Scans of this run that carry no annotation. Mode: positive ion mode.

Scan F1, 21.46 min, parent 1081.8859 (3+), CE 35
Tall (50-100%) at m/z 1128.475 1480.033 1137.433 1011.347 1005.302.
Medium (10-50%) at m/z 1178.051 509.868 646.003 1129.192 1187.105 958.314 999.756 702.503 844.689 1054.343 703.136 1178.750 780.720 854.284 1064.671 871.945 1471.147.

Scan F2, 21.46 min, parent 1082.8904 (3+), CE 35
Tall (50-100%) at m/z 1011.836 1480.957.
Medium (10-50%) at m/z 1137.467 1138.208 510.158 958.406 1005.898 1480.289 844.763 959.119 1471.769 1187.019 1058.900 1129.210 1128.439 1187.674 780.673 1064.587 646.557 703.150.
Short (0-10%) at m/z 1015.152 845.516.

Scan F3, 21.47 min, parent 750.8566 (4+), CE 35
Tall (50-100%) at m/z 828.752 829.544 950.620.
Medium (10-50%) at m/z 1000.619 1001.562 551.217 887.381 663.892 800.600 922.214 614.247 878.401 1227.443 941.343 551.875 992.357 444.298 542.321 701.584.
Short (0-10%) at m/z 1101.516 888.376 421.493.

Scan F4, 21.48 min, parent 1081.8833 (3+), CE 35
Tall (50-100%) at m/z 1128.455 1137.507 509.875 1479.990 1005.636.
Medium (10-50%) at m/z 1011.504 1187.164 844.773 958.584 1480.631 702.738 1471.003 1178.029 1055.919 971.177 780.635 1064.253 1054.128 489.033 1018.499 1178.691 510.728.

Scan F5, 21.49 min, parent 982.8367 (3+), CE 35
Tall (50-100%) at m/z 928.650 1387.768.
Medium (10-50%) at m/z 1091.504 1855.841 546.421 824.394 1061.946 1344.579 1500.637 801.946 919.683.
Short (0-10%) at m/z 496.306 1856.775 723.929 1092.585 1062.555 925.291 624.399 750.793 1162.133 825.294 923.520.

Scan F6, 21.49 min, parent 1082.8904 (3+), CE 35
Tall (50-100%) at m/z 1011.859 1480.607.
Medium (10-50%) at m/z 1137.461 1138.232 958.869 1005.945 844.802 510.533 509.826 646.117 958.158 1186.945 1178.345 1187.667 1471.678 1129.240 703.118 1059.001 780.853.
Short (0-10%) at m/z 1128.528 845.541 1015.222.

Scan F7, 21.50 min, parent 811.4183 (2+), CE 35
Tall (50-100%) at m/z 736.400 737.120 680.086.
Medium (10-50%) at m/z 1164.555 788.089 666.111 722.681 1165.557 680.991 793.269 1065.493 1221.509 801.910.
Short (0-10%) at m/z 1222.618 1066.522 794.170 789.069 994.581 727.616 1166.604 456.202 308.170.

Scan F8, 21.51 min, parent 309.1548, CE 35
Tall (50-100%) at m/z 281.006 245.034.
Medium (10-50%) at m/z 281.975 246.088 267.020 203.007 244.045 202.105 291.130 204.035 266.225 268.041 208.975.
Short (0-10%) at m/z 247.087 210.186 279.823 265.070 175.942 224.999 163.083 175.069 177.104.

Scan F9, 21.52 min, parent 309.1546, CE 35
Tall (50-100%) at m/z 281.009 245.069 282.001.
Medium (10-50%) at m/z 246.160 266.938 243.987 202.153 203.095 209.233 268.028 163.033 204.078 279.919.
Short (0-10%) at m/z 145.106 265.927 210.169 291.311 175.152 177.020 176.074 294.069 224.923.

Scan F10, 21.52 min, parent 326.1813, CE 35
Tall (50-100%) at m/z 308.766.
Short (0-10%) at m/z 162.988 269.175 145.086 268.279 273.113 282.109.

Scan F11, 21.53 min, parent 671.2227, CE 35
Tall (50-100%) at m/z 362.975.
Medium (10-50%) at m/z 508.919 317.096 525.069.
Short (0-10%) at m/z 507.964 345.119 379.080 652.957 216.936 524.206 378.102 361.140.

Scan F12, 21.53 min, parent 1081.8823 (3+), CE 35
Tall (50-100%) at m/z 1011.679 1128.705 510.027 1005.306 1480.359 1063.930.
Medium (10-50%) at m/z 1186.915 844.482 1137.507 993.582 1479.758 958.912 958.061 901.200 861.386 595.394 703.680 1067.357 965.489 1823.886 949.577 781.162.

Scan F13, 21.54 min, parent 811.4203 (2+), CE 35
Tall (50-100%) at m/z 736.577.
Medium (10-50%) at m/z 680.117 788.123 737.494 1164.560 666.073 722.608.
Short (0-10%) at m/z 1165.584 1221.571 1065.476 681.036 793.563 801.634 1166.643 994.422 727.700 788.970 792.826 1222.558 308.127 1223.588 723.646.

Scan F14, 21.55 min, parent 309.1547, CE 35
Tall (50-100%) at m/z 281.025 245.013 282.001.
Medium (10-50%) at m/z 246.004 266.956 202.983 244.023 202.043 162.998 291.220 209.061 279.942 265.881 204.015.
Short (0-10%) at m/z 268.014 175.022 210.021 247.059 290.253 180.005 177.163 145.021.

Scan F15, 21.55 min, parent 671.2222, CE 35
Tall (50-100%) at m/z 363.094.
Medium (10-50%) at m/z 508.818 317.069 525.032.
Short (0-10%) at m/z 345.038 524.158 217.021 379.085 378.048 653.058 507.296 404.978 652.223.

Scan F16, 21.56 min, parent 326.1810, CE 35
Tall (50-100%) at m/z 308.981.
Medium (10-50%) at m/z 308.251 162.991.
Short (0-10%) at m/z 269.260 145.054 272.961 270.195.

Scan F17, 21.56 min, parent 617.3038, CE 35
Tall (50-100%) at m/z 598.757 423.060 454.736.
Medium (10-50%) at m/z 599.450 463.241 585.211 362.958 482.949 572.997 575.297 581.470 333.129 475.393 452.676 607.925 602.664 360.986 309.095 421.061 354.136 535.224 393.164.

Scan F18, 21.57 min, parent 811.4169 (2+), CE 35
Tall (50-100%) at m/z 736.577.
Medium (10-50%) at m/z 680.130 737.499 1164.510 666.114 722.636 788.593 787.855 1165.568.
Short (0-10%) at m/z 681.090 1065.486 793.132 1221.546 802.031 793.981 994.570 727.659 1166.607 1066.509 1222.641 308.247 728.477.

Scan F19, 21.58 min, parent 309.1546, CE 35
Tall (50-100%) at m/z 280.985 245.060 282.038.
Medium (10-50%) at m/z 246.114 266.947 202.985 268.003 280.325 290.997 244.116 202.062 210.070 265.998 163.002.
Short (0-10%) at m/z 209.080 175.029 204.043 145.030 175.931 246.920 181.084 240.027.

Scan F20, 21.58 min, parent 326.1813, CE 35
Tall (50-100%) at m/z 308.960.
Medium (10-50%) at m/z 308.299 163.035.
Short (0-10%) at m/z 269.269 272.783 268.241 145.030 146.893 282.093.

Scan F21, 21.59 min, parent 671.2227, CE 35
Tall (50-100%) at m/z 362.964.
Medium (10-50%) at m/z 508.981 317.037 525.085.
Short (0-10%) at m/z 508.330 345.066 524.386 379.176 217.053 653.034 404.995 361.113.

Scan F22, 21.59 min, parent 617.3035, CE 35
Tall (50-100%) at m/z 599.271 462.670 363.123 423.051 573.329.
Medium (10-50%) at m/z 471.027 453.127 455.062 598.666 526.754 217.135 570.830 351.275 572.528 349.076 464.221 415.370 556.107 302.107 275.956 454.415 451.257.

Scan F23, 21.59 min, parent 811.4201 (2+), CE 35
Tall (50-100%) at m/z 736.620.
Medium (10-50%) at m/z 680.111 737.477 1164.541 722.632 666.090 787.831 680.986.
Short (0-10%) at m/z 1165.552 788.474 793.108 801.679 1221.635 1065.587 793.980 789.166 1066.566 1222.622 994.468 308.271 1166.657 727.975.

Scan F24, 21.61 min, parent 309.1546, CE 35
Tall (50-100%) at m/z 280.978 245.025.
Medium (10-50%) at m/z 282.150 246.106 266.926 202.930 244.029 209.021 201.913 267.985 291.196.
Short (0-10%) at m/z 265.850 210.010 204.038 175.021 290.288 163.092 177.135 176.060 238.930 181.154 247.077.

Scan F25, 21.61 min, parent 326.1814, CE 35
Tall (50-100%) at m/z 308.907.
Medium (10-50%) at m/z 308.216 269.179 162.989.
Short (0-10%) at m/z 282.160 145.076 272.804 268.266 270.200 147.058 279.980 188.120 316.859 180.043 317.753.

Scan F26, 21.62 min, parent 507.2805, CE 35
Tall (50-100%) at m/z 489.221 421.065 463.062 363.103.
Medium (10-50%) at m/z 345.256 378.886 497.831 177.223 475.107 426.224 375.093 292.995 449.736 364.191 213.216 360.322 460.706 468.879 313.290 410.342 316.862 304.155.

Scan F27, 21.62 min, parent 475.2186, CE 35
Tall (50-100%) at m/z 209.091.
Medium (10-50%) at m/z 457.091 456.377 439.077 191.229.
Short (0-10%) at m/z 230.896 248.942 438.118 227.108 313.107 173.088 403.038 153.140 455.231 408.451 421.091 342.890 429.023 413.337 420.404 359.144 398.823.

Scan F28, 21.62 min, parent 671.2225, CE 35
Tall (50-100%) at m/z 362.983.
Medium (10-50%) at m/z 508.897 317.120 525.013.
Short (0-10%) at m/z 345.107 524.371 379.179 508.112 652.420 216.928 361.210 653.320 464.984.

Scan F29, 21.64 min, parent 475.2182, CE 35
Tall (50-100%) at m/z 209.087 456.938.
Medium (10-50%) at m/z 438.975.
Short (0-10%) at m/z 456.051 248.961 191.236 230.911 153.115 437.948 227.057 173.144 420.813 455.366 320.928 352.011 265.053 403.315 195.097 377.064 429.290 431.442.

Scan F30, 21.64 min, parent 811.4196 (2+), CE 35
Tall (50-100%) at m/z 737.032 736.321.
Medium (10-50%) at m/z 679.862 680.544 1164.571 788.565 722.656 801.780 1165.577 666.515 1221.614.
Short (0-10%) at m/z 787.797 665.872 1065.516 1222.617 1066.568 994.467 793.137 737.977 723.772 794.046 308.287.

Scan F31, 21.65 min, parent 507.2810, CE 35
Tall (50-100%) at m/z 421.179.
Medium (10-50%) at m/z 488.961 463.128 461.072 478.898 463.853.
Short (0-10%) at m/z 374.881 352.945 491.111 440.121 345.202 403.317 363.107 327.154 474.250 314.112 471.157 213.049 378.140 490.051 293.013 468.701.

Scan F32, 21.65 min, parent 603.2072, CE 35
Tall (50-100%) at m/z 586.150.
Short (0-10%) at m/z 506.276 348.219 417.091 445.169.

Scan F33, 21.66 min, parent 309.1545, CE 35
Tall (50-100%) at m/z 281.011 245.057.
Medium (10-50%) at m/z 282.014 246.067 266.995 244.076 202.986 265.736 201.967 268.032 291.233 210.151.
Short (0-10%) at m/z 209.155 279.941 181.086 203.965 246.965 224.917 176.039 208.201 211.215 294.200.

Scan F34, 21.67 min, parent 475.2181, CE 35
Tall (50-100%) at m/z 209.116 456.914.
Medium (10-50%) at m/z 438.888 456.121 191.207.
Short (0-10%) at m/z 248.973 230.913 437.967 173.168 455.300 447.422 195.176 153.082 227.257 233.143 415.133 405.376 421.116 376.828 394.337 459.325 460.224.

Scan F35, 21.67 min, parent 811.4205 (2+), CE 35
Tall (50-100%) at m/z 736.608.
Medium (10-50%) at m/z 680.520 679.781 737.525 788.185 1164.553 722.569 666.022 1165.614 793.150.
Short (0-10%) at m/z 801.658 1065.565 789.060 1221.618 1222.600 728.075 793.959 1066.516 1166.550 308.331 723.447 994.427.

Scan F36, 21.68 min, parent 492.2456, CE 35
Tall (50-100%) at m/z 474.224 475.009.
Medium (10-50%) at m/z 363.159 330.125 446.088 181.213 331.131 209.058 243.172 430.160 445.347 303.773 244.178 329.088.
Short (0-10%) at m/z 477.089 463.190 426.239 311.751 297.019 421.185 341.348 161.885.

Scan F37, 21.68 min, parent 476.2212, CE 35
Tall (50-100%) at m/z 458.156 394.719 460.806.
Medium (10-50%) at m/z 314.164 347.210 440.304 430.996 457.466 401.202 429.991 431.839 459.063 455.898 445.866 398.066 211.953 434.674 412.321 378.964 237.988 210.159 449.120.

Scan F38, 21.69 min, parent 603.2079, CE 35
Tall (50-100%) at m/z 586.122.
Short (0-10%) at m/z 348.159 506.232 417.125 445.105 469.083.

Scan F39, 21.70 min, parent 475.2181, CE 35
Tall (50-100%) at m/z 209.041 456.771.
Medium (10-50%) at m/z 438.866 231.005.
Short (0-10%) at m/z 191.208 455.699 249.017 153.072 227.025 385.133 438.243 437.468 420.745 429.342 389.287 187.115 457.488 402.488 403.284 436.324 368.867 313.122.

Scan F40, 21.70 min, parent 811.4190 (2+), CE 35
Tall (50-100%) at m/z 736.322 737.006.
Medium (10-50%) at m/z 680.516 679.803 788.113 1164.522 666.053 722.649 1165.530 1221.555 793.164 1065.428 801.787 789.090.
Short (0-10%) at m/z 666.944 794.077 1222.640 681.408 1066.483 723.616 1166.515 738.054.

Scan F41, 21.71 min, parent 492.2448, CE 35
Tall (50-100%) at m/z 473.970 330.230 363.061.
Medium (10-50%) at m/z 474.891 331.363 483.218 181.082 329.234 448.269 464.055 413.035 451.276 456.824 457.456 446.074 393.957 409.859 345.782 202.170 402.138 434.966 348.201.

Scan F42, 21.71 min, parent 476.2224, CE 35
Tall (50-100%) at m/z 458.141 314.243.
Medium (10-50%) at m/z 349.109 459.111 461.071 209.965 430.006 262.009 221.169 306.232 451.925 454.485 439.416 404.817 445.373 456.016 351.367 435.180 328.783 209.105 333.899 434.456.

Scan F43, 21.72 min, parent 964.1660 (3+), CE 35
Tall (50-100%) at m/z 928.562.
Medium (10-50%) at m/z 1387.580 1034.480 925.504 1855.791 1061.968 1388.230 1344.505 1162.111 919.550 1500.727 517.875 767.295 567.368 773.529 1097.653 1856.857.
Short (0-10%) at m/z 439.423 1226.110 695.527 596.234 915.969.

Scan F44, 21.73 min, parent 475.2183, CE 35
Tall (50-100%) at m/z 209.127 456.839.
Medium (10-50%) at m/z 456.061 191.217 439.199 438.502 230.947.
Short (0-10%) at m/z 248.868 227.221 431.315 429.288 153.053 384.932 312.253 455.007 173.210 379.347 372.955 421.040 413.271 389.127 195.108.

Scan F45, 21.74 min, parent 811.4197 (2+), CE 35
Tall (50-100%) at m/z 737.046 736.302 680.572.
Medium (10-50%) at m/z 679.824 1164.552 788.099 722.665 666.043 1165.629 793.248 801.822 1065.516 728.092.
Short (0-10%) at m/z 1221.581 789.107 1222.648 793.985 994.446 1066.419 723.539 1166.559 737.984.

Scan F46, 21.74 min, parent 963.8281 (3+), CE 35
Tall (50-100%) at m/z 928.609 1387.811.
Medium (10-50%) at m/z 1061.994 1034.492 1855.857 925.481 517.869 767.394 1500.657 1344.595 1226.044.
Short (0-10%) at m/z 1856.882 919.385 773.652 567.444 439.200 1035.510 695.455 1097.583 596.348 750.788 1501.768.

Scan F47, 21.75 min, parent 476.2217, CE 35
Tall (50-100%) at m/z 457.933.
Medium (10-50%) at m/z 349.043 459.291 366.215 228.203 390.987 210.165 434.766 445.118 335.011 460.165 314.162 172.893 191.083 262.264 310.037 452.889 461.879 207.005 209.126 456.235 429.862.

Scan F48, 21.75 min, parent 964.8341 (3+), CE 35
Tall (50-100%) at m/z 929.125 1387.972 928.340 1062.384.
Medium (10-50%) at m/z 925.654 1034.549 1388.769 518.116 767.341 1856.853 1855.886 1162.384 1344.545 919.789 695.626 1501.725 1035.508 773.555 1500.567 567.246 916.487 439.369.

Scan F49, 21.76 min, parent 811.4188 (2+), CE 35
Tall (50-100%) at m/z 736.282 736.932 680.539.
Medium (10-50%) at m/z 679.820 737.556 788.138 1164.568 722.642 1165.557 1065.462 665.848 1221.530 666.542.
Short (0-10%) at m/z 801.731 994.463 727.775 793.188 1222.551 793.897 1066.412 788.882 308.188.

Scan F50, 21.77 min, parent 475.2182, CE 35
Tall (50-100%) at m/z 209.013 457.049.
Medium (10-50%) at m/z 456.171 431.291 439.295 438.677 429.167.
Short (0-10%) at m/z 191.144 467.043 227.204 413.326 394.270 328.903 418.070 413.985 231.003 260.069 434.109 389.204 210.007 361.005 335.130.

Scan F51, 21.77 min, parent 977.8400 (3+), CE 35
Tall (50-100%) at m/z 928.543 1379.838.
Medium (10-50%) at m/z 1075.582 1062.086 1855.757 808.431 1500.605 538.366 1344.504.
Short (0-10%) at m/z 794.082 919.631 1856.888 1076.507 1097.559 480.326 608.328 737.436 920.528 1226.054 1162.047 715.714 596.388.

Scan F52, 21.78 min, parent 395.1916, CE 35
Tall (50-100%) at m/z 380.081 379.008.
Medium (10-50%) at m/z 377.086 380.983 364.268 337.008 335.338 363.235 331.115 366.222 367.077 310.850 339.102 359.136 351.202 353.690 217.131 309.178 364.968.
Short (0-10%) at m/z 251.028 338.202 224.955.

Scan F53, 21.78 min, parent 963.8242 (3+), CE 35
Tall (50-100%) at m/z 928.582.
Medium (10-50%) at m/z 1388.297 1387.546 925.611 1034.488 1855.853 517.794 1500.554 1344.493 1061.862 919.614 773.475 1856.879 695.355 439.342.
Short (0-10%) at m/z 1062.493 1035.469 767.365 1501.465 1097.717 1401.318 567.291.

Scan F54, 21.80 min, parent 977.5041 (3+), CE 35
Tall (50-100%) at m/z 928.553 1379.881.
Medium (10-50%) at m/z 1075.498 1855.818 1062.293 808.397 538.306 1500.593 1344.549.
Short (0-10%) at m/z 1856.827 1076.557 793.937 480.382 1101.457 715.805 737.446 1501.439 1161.888 608.264 919.477 1225.883 920.191.

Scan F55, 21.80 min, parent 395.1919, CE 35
Tall (50-100%) at m/z 378.968 379.955 337.309.
Medium (10-50%) at m/z 381.081 377.146 340.141 188.983 319.047 321.365 367.105 390.756 365.416 363.103 378.281 325.220.
Short (0-10%) at m/z 349.046 385.910 352.129 214.985 392.227 297.311 275.158.

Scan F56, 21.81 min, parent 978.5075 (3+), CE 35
Tall (50-100%) at m/z 928.634 1379.978.
Medium (10-50%) at m/z 1075.546 538.425 1856.794 1076.519 1380.778 808.376 1855.807 1062.606 929.495 1500.641 794.114.
Short (0-10%) at m/z 1344.544 1061.776 716.065 920.395 608.403 480.243 1501.647 1097.661 1226.259.

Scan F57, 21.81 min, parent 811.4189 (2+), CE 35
Tall (50-100%) at m/z 736.374 737.067 680.547.
Medium (10-50%) at m/z 679.795 1164.540 788.086 666.055 722.660 1165.562 793.706 1065.488 1221.589.
Short (0-10%) at m/z 789.068 801.713 1066.545 728.120 723.611 994.427 737.965 308.274 1222.616 1166.695.

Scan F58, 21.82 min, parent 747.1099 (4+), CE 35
Tall (50-100%) at m/z 821.173.
Medium (10-50%) at m/z 993.119 551.208 942.420 943.115 887.391 821.975 663.836 820.456 1000.433 870.651 551.820 614.191 933.688 714.622 570.723 792.641.
Short (0-10%) at m/z 444.242 914.178 1227.525 983.888 1129.527.

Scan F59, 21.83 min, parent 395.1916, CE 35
Tall (50-100%) at m/z 376.947 379.958.
Medium (10-50%) at m/z 378.931 311.060 380.913 349.128 363.331 336.982 351.078 367.052 339.413 378.065 365.064 330.033 338.349 353.130.
Short (0-10%) at m/z 371.778 319.660 334.759 327.095 275.017 358.913.

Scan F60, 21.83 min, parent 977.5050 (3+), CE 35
Tall (50-100%) at m/z 928.373 1379.710.
Medium (10-50%) at m/z 1075.516 1855.831 929.059 1062.036 538.427 808.378 1500.589 1380.333 1344.448 793.976 1076.444.
Short (0-10%) at m/z 480.360 737.438 920.146 1097.386 608.314 715.848 1856.766 919.389 1501.639.

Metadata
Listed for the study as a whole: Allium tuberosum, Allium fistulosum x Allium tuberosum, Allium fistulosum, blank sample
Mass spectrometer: LTQ-FT (Thermo Fisher Scientific)
Run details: cultivar: Nakamidori; tissue: leaf; organism: Allium fistulosum x Allium tuberosum
Title: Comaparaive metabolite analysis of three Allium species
